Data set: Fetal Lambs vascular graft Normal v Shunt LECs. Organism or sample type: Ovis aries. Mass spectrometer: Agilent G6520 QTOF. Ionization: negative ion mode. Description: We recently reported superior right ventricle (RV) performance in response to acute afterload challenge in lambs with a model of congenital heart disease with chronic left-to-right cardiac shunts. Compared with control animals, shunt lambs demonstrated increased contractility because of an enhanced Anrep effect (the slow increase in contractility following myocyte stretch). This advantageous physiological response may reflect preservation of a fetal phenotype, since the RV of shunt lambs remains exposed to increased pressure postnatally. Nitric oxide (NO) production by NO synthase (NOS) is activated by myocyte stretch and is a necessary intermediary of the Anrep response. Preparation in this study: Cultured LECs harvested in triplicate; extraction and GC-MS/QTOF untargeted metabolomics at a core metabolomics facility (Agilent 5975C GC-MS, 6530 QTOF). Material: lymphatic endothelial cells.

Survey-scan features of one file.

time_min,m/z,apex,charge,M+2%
8.69,408.857,1.3e3,-,-
8.69,204.910,8.2e2,-,-
8.70,422.843,1.3e3,-,-
8.70,424.842,1.0e3,-,-
8.70,241.218,9.5e2,-,-
8.72,194.937,1.2e3,-,-
8.72,412.839,1.1e3,-,-
8.74,280.236,1.2e3,-,-
8.74,323.009,1.1e3,-,-
8.74,149.005,8.3e2,-,-
8.75,305.217,1.3e3,-,-
8.77,277.214,9.5e2,-,-
8.79,138.019,1.1e3,-,-
8.79,396.837,8.1e2,-,-
8.80,410.851,1.0e3,-,-
8.80,203.019,1.0e3,-,-
8.82,247.055,1.3e3,-,-
8.82,165.002,1.0e3,-,-
8.84,187.007,1.1e3,-,-
8.85,236.005,8.8e2,-,-
8.90,202.987,1.5e3,-,-
8.90,414.817,9.4e2,-,-
8.90,196.877,9.2e2,-,-
8.90,216.923,8.0e2,-,-
8.92,176.992,1.2e3,-,-
8.92,280.235,9.7e2,-,-
8.92,330.978,9.3e2,-,-
8.92,161.003,8.6e2,-,-
8.92,249.151,8.4e2,-,-
8.94,184.961,1.1e3,-,-
8.94,192.884,1.1e3,-,-
8.94,186.964,8.2e2,-,-
8.95,424.839,1.3e3,-,-
8.95,984.997,8.1e2,-,-
8.97,807.991,1.3e3,-,-
8.97,177.041,1.0e3,-,-
8.97,406.861,1.0e3,-,-
8.99,178.976,1.6e3,-,-
8.99,291.200,1.2e3,-,-
8.99,277.206,9.7e2,-,-
8.99,256.896,9.6e2,-,-
8.99,165.004,9.2e2,-,-
9.00,311.169,1.6e3,-,-
9.00,253.022,8.1e2,-,-
9.02,254.904,1.5e3,-,-
9.02,152.035,8.3e2,-,-
9.02,134.978,8.2e2,-,-
9.04,194.988,9.0e2,-,-
9.05,311.167,1.3e3,-,-
9.05,230.983,1.1e3,-,-
9.07,323.010,1.2e3,-,-
9.07,394.844,8.1e2,-,-
9.09,319.232,9.0e2,-,-
9.10,269.245,8.9e2,-,-
9.10,207.138,8.2e2,-,-
9.14,134.875,1.1e3,-,-
9.14,186.962,9.2e2,-,-
9.14,180.992,8.8e2,-,-
9.14,434.873,8.4e2,-,-
9.15,286.913,1.3e3,-,-
9.15,412.828,1.0e3,-,-
9.15,293.188,9.0e2,-,-
9.15,432.878,8.2e2,-,-
9.17,410.839,1.1e3,-,-
9.17,241.216,1.0e3,-,-
9.17,780.031,9.5e2,1,-
9.17,191.010,9.2e2,-,-
9.17,249.151,8.8e2,-,-
9.19,410.845,1.1e3,-,-
9.20,208.934,1.4e3,-,-
9.20,249.975,1.3e3,-,-
9.20,881.021,1.2e3,-,-
9.20,172.829,1.1e3,-,-
9.20,280.992,1.0e3,-,-
9.20,168.835,9.0e2,-,-
9.22,265.149,1.2e3,-,-
9.22,271.081,9.6e2,-,-
9.22,286.909,8.9e2,-,-
9.22,396.836,8.2e2,-,-
9.24,265.147,1.2e3,-,-
9.24,170.833,1.2e3,-,-
9.24,388.818,9.5e2,-,-
9.24,426.834,9.5e2,-,-
9.24,180.861,9.1e2,-,-
9.25,252.902,1.2e3,-,-
9.25,176.989,1.0e3,-,-
9.27,254.901,1.4e3,-,-
9.27,164.998,1.2e3,-,-
9.27,994.025,9.1e2,-,-
9.27,209.006,8.6e2,-,-
9.29,424.838,1.2e3,-,-
9.29,286.914,8.8e2,-,-
9.29,236.011,8.6e2,-,-
9.30,414.810,8.0e2,-,-
9.34,172.830,1.0e3,-,-
9.34,243.965,9.7e2,-,-
9.35,202.987,1.5e3,-,-
9.35,280.236,1.2e3,-,-
9.35,176.993,1.0e3,-,-
9.35,305.218,1.0e3,-,-
9.35,203.018,9.1e2,-,-
9.37,969.013,9.8e2,-,-
9.39,136.936,1.3e3,-,-
9.39,691.975,1.2e3,-,-
9.39,230.987,1.1e3,-,-
9.39,186.965,9.9e2,-,-
9.40,414.815,9.8e2,-,-
9.42,994.032,8.5e2,-,-
9.44,171.103,9.9e2,-,-
9.44,173.958,9.2e2,-,-
9.45,304.988,1.2e3,-,-
9.45,177.038,9.4e2,-,-
9.50,176.989,1.1e3,-,-
9.50,396.217,8.4e2,-,-
9.50,185.153,8.2e2,-,-
9.52,230.985,1.2e3,-,-
9.54,151.056,1.0e3,-,-
9.54,319.231,9.6e2,-,-
9.54,174.958,9.5e2,-,-
9.55,398.820,9.2e2,-,-
9.55,984.993,8.2e2,-,-
9.57,180.993,1.2e3,-,-
9.57,420.849,1.0e3,-,-
9.57,1176.233,1.0e3,-,-
9.57,262.932,8.3e2,-,-
9.60,170.833,1.0e3,-,-
9.60,295.227,9.0e2,-,-
9.60,162.976,8.4e2,-,-
9.62,241.216,1.0e3,-,-
9.62,249.153,9.4e2,-,-
9.62,235.178,9.0e2,-,-
9.64,422.844,1.4e3,-,-
9.64,410.836,1.3e3,-,-
9.65,1015.992,1.4e3,-,-
9.65,396.213,8.3e2,-,-
9.67,249.976,1.1e3,-,-
9.67,134.981,9.8e2,-,-
9.69,305.217,1.1e3,-,-
9.70,247.056,1.3e3,-,-
9.70,280.989,1.3e3,-,-
9.72,174.958,1.3e3,-,-
9.74,323.009,1.0e3,-,-
9.74,280.239,9.2e2,-,-
9.74,184.961,8.7e2,-,-
9.74,189.002,8.3e2,-,-
9.74,396.834,8.1e2,-,-
9.75,98.952,1.0e3,-,-
9.75,908.056,9.6e2,-,-
9.75,394.843,8.5e2,-,-
9.79,129.090,1.0e3,-,-
9.79,243.970,9.1e2,-,-
9.80,135.972,1.5e3,-,-
9.80,398.821,8.8e2,-,-
9.80,178.865,8.4e2,-,-
9.82,138.020,1.2e3,-,-
9.82,285.104,8.8e2,-,-
9.85,177.040,1.1e3,-,-
9.85,406.851,9.3e2,-,-
9.85,352.854,8.7e2,-,-
9.85,264.927,8.4e2,-,-
9.87,323.011,9.3e2,-,-
9.89,164.999,1.2e3,-,-
9.89,151.053,1.1e3,-,-
9.89,291.199,9.1e2,-,-
9.89,305.220,9.0e2,-,-
9.89,269.245,8.5e2,-,-
9.89,220.933,8.0e2,-,-
9.90,394.845,1.0e3,-,-
9.90,304.987,8.3e2,-,-
9.94,284.268,1.4e3,-,-
9.95,325.184,1.2e3,-,-
9.95,295.229,8.9e2,-,-
9.95,149.005,8.2e2,-,-
9.97,867.004,1.3e3,-,-
9.97,187.008,1.0e3,-,-
9.97,280.990,9.4e2,-,-
10.00,186.966,8.5e2,-,-
10.00,1031.024,8.0e2,-,-
10.02,129.092,9.5e2,-,-
10.02,398.813,8.5e2,-,-
10.04,969.005,1.2e3,-,-
10.04,162.976,9.1e2,-,-
10.04,280.238,8.2e2,-,-
10.05,252.900,8.6e2,-,-
10.07,305.219,1.0e3,-,-
10.09,136.936,1.5e3,-,-
10.10,277.207,8.1e2,-,-
10.12,232.924,1.5e3,-,-
10.14,412.829,8.8e2,-,-
10.14,204.911,8.6e2,-,-
10.14,396.217,8.5e2,-,-
10.15,180.990,9.5e2,-,-
10.20,176.991,1.6e3,-,-
10.20,997.013,8.9e2,-,-
10.22,247.056,1.0e3,-,-
10.24,262.932,8.4e2,-,-
10.27,202.990,1.5e3,-,-
10.27,807.991,1.3e3,-,-
10.27,243.968,8.8e2,-,-
10.27,285.099,8.7e2,-,-
10.27,398.812,8.5e2,-,-
10.29,412.821,1.1e3,-,-
10.29,256.900,1.1e3,-,-
10.32,265.148,9.1e2,-,-
10.32,156.954,8.3e2,-,-
10.35,284.265,1.0e3,-,-
10.35,182.964,8.9e2,-,-
10.37,180.992,1.0e3,-,-
10.37,780.028,9.8e2,-,-
10.39,396.839,1.2e3,-,-
10.39,691.975,1.0e3,-,-
10.40,400.801,1.1e3,-,-
10.40,162.979,1.0e3,-,-
10.42,408.833,8.8e2,-,-
10.44,202.986,1.2e3,-,-
10.44,284.267,1.2e3,-,-
10.44,414.811,9.0e2,-,-
10.45,164.999,8.6e2,-,-
10.47,300.991,1.3e3,-,-
10.50,173.957,1.0e3,-,-
10.52,254.899,1.4e3,-,-
10.52,138.944,8.6e2,-,-
10.52,280.986,8.6e2,-,-
10.54,194.988,9.6e2,-,-
10.54,302.986,8.8e2,-,-
10.55,194.937,1.3e3,-,-
10.55,305.218,9.2e2,-,-
10.59,256.236,1.5e3,-,-
10.59,969.014,1.2e3,-,-
10.60,285.099,1.1e3,-,-
10.60,156.953,1.0e3,-,-
10.64,1015.994,1.4e3,-,-
10.65,247.054,1.1e3,-,-
10.65,265.151,9.0e2,-,-
10.65,172.829,8.3e2,-,-
10.72,408.837,1.0e3,-,-
10.72,230.986,9.3e2,-,-
10.72,311.173,8.6e2,-,-
10.74,178.864,9.4e2,-,-
10.75,202.993,1.2e3,-,-
10.77,410.827,1.3e3,-,-
10.77,400.798,1.2e3,-,-
10.77,766.013,1.1e3,-,-
10.77,61.988,9.2e2,-,-
10.77,422.847,8.7e2,-,-
10.77,168.835,8.1e2,-,-
10.79,420.849,9.8e2,-,-
10.79,256.897,8.2e2,-,-
10.80,208.070,9.0e2,-,-
10.80,424.837,9.0e2,-,-
10.82,396.839,1.0e3,-,-
10.82,204.912,8.9e2,-,-
10.82,228.937,8.4e2,-,-
10.84,165.001,8.1e2,-,-
10.85,202.990,1.2e3,-,-
10.85,969.004,1.1e3,-,-
10.87,908.053,1.2e3,-,-
10.87,138.941,1.0e3,-,-
10.87,414.811,9.0e2,-,-
10.89,254.902,1.1e3,-,-
10.89,262.933,1.0e3,-,-
10.92,156.950,1.1e3,-,-
10.94,182.859,8.1e2,-,-
10.95,121.030,1.3e3,-,-
10.95,176.929,8.5e2,-,-
10.95,396.215,8.1e2,-,-
10.97,400.801,1.1e3,-,-
10.97,130.993,8.7e2,-,-
10.97,186.967,8.6e2,-,-
10.97,184.961,8.3e2,-,-
10.99,412.826,1.1e3,-,-
11.02,232.923,1.1e3,-,-
11.02,422.840,1.1e3,-,-
11.02,182.964,1.0e3,-,-
11.04,127.001,9.9e2,-,-
11.04,408.834,9.8e2,-,-
11.07,247.057,9.7e2,-,-
11.07,256.898,9.7e2,-,-
11.09,254.899,1.2e3,-,-
11.09,280.991,8.3e2,-,-
11.10,252.902,1.3e3,-,-
11.10,230.984,8.0e2,-,-
11.12,204.910,9.8e2,-,-
11.14,396.833,9.6e2,-,-
11.15,249.976,9.5e2,-,-
11.15,164.995,9.3e2,-,-
11.17,262.929,8.0e2,-,-
11.19,156.953,1.1e3,-,-
11.19,194.989,9.0e2,-,-
11.19,414.814,8.4e2,-,-
11.22,691.974,1.2e3,-,-
11.22,232.929,8.8e2,-,-
11.24,134.980,1.1e3,-,-
11.25,134.980,1.2e3,-,-
11.25,235.180,9.2e2,-,-
11.27,280.235,9.4e2,-,-
11.29,410.829,1.2e3,-,-
11.29,807.991,1.1e3,-,-
11.29,422.842,8.6e2,-,-
11.29,402.796,8.5e2,-,-
11.30,412.820,1.3e3,-,-
11.34,177.035,9.3e2,-,-
11.35,241.216,1.0e3,-,-
11.35,264.927,9.2e2,-,-
11.35,201.116,8.4e2,-,-
11.37,392.845,8.0e2,-,-
11.39,284.269,1.1e3,-,-
11.39,408.835,1.1e3,-,-
11.40,202.988,1.4e3,-,-
11.42,420.844,8.8e2,-,-
11.45,256.903,8.6e2,-,-
11.47,254.900,1.4e3,-,-
11.47,400.858,1.1e3,-,-
11.49,334.894,1.4e3,-,-
11.50,262.929,1.2e3,-,-
11.50,396.835,1.2e3,-,-
11.50,182.965,8.1e2,-,-
11.52,398.816,9.9e2,-,-
11.54,156.954,1.2e3,-,-
11.54,172.830,9.3e2,-,-
11.55,198.964,1.0e3,-,-
11.55,300.993,9.9e2,-,-
11.57,134.875,1.5e3,-,-
11.57,194.937,1.4e3,-,-
11.59,138.942,1.4e3,-,-
11.62,408.826,1.0e3,-,-
11.64,198.967,9.3e2,-,-
11.64,94.980,8.5e2,-,-
11.65,352.857,8.2e2,-,-
11.69,394.844,1.0e3,-,-
11.69,691.982,8.7e2,-,-
11.72,162.976,1.6e3,-,-
11.72,400.794,1.3e3,-,-
11.74,156.953,1.4e3,-,-
11.74,408.834,1.1e3,-,-
11.74,255.024,8.0e2,-,-
11.75,412.824,1.1e3,-,-
11.79,282.250,1.3e3,-,-
11.79,232.925,8.3e2,-,-
11.79,424.833,8.2e2,-,-
11.80,98.952,1.3e3,-,-
11.80,247.054,9.0e2,-,-
11.82,284.266,9.1e2,-,-
11.85,233.045,1.3e3,-,-
11.85,400.855,9.1e2,-,-
11.85,185.154,8.1e2,-,-
11.85,894.038,8.0e2,-,-
11.89,1031.980,1.4e3,-,-
11.89,256.904,9.5e2,-,-
11.90,138.869,1.2e3,-,-
11.92,766.018,1.0e3,-,-
11.94,202.987,1.2e3,-,-
11.95,254.902,1.6e3,-,-
11.95,204.912,1.4e3,-,-
11.95,396.837,1.2e3,-,-
11.95,129.091,8.3e2,-,-
11.97,263.035,1.4e3,-,-
11.97,252.902,1.1e3,-,-
11.97,766.011,1.1e3,-,-
11.99,256.899,8.8e2,-,-
12.00,282.253,1.3e3,-,-
12.00,194.936,1.2e3,-,-
12.00,227.201,1.2e3,-,-
12.00,392.847,8.8e2,-,-
12.00,420.848,8.1e2,-,-
12.00,144.902,8.0e2,-,-
12.02,422.841,9.2e2,-,-
12.04,201.024,1.2e3,-,-
12.09,408.826,1.3e3,-,-
12.09,1015.994,1.1e3,-,-
12.10,254.899,1.5e3,-,-
12.10,263.035,1.4e3,-,-
12.12,408.831,1.2e3,-,-
12.15,400.797,1.2e3,-,-
12.15,232.924,1.1e3,-,-
12.17,180.861,1.1e3,-,-
12.22,262.931,1.0e3,-,-
12.24,396.829,1.1e3,-,-
12.25,162.979,1.5e3,-,-
12.25,433.293,8.3e2,-,-
12.27,235.181,9.3e2,-,-
12.27,284.265,8.7e2,-,-
12.29,420.847,9.2e2,-,-
12.30,282.251,1.5e3,-,-
12.30,170.833,1.0e3,-,-
12.30,252.904,1.0e3,-,-
12.30,168.836,8.4e2,-,-
12.32,867.007,1.3e3,-,-
12.32,402.791,1.1e3,-,-
12.34,244.963,1.6e3,-,-
12.34,396.837,1.2e3,-,-
12.39,410.823,1.5e3,-,-
12.39,228.932,1.5e3,-,-
12.39,280.237,8.1e2,-,-
12.44,178.864,9.9e2,-,-
12.45,254.903,1.4e3,-,-
12.47,155.946,8.1e2,-,-
12.49,121.029,1.1e3,-,-
12.50,400.795,1.3e3,-,-
12.52,254.901,1.4e3,-,-
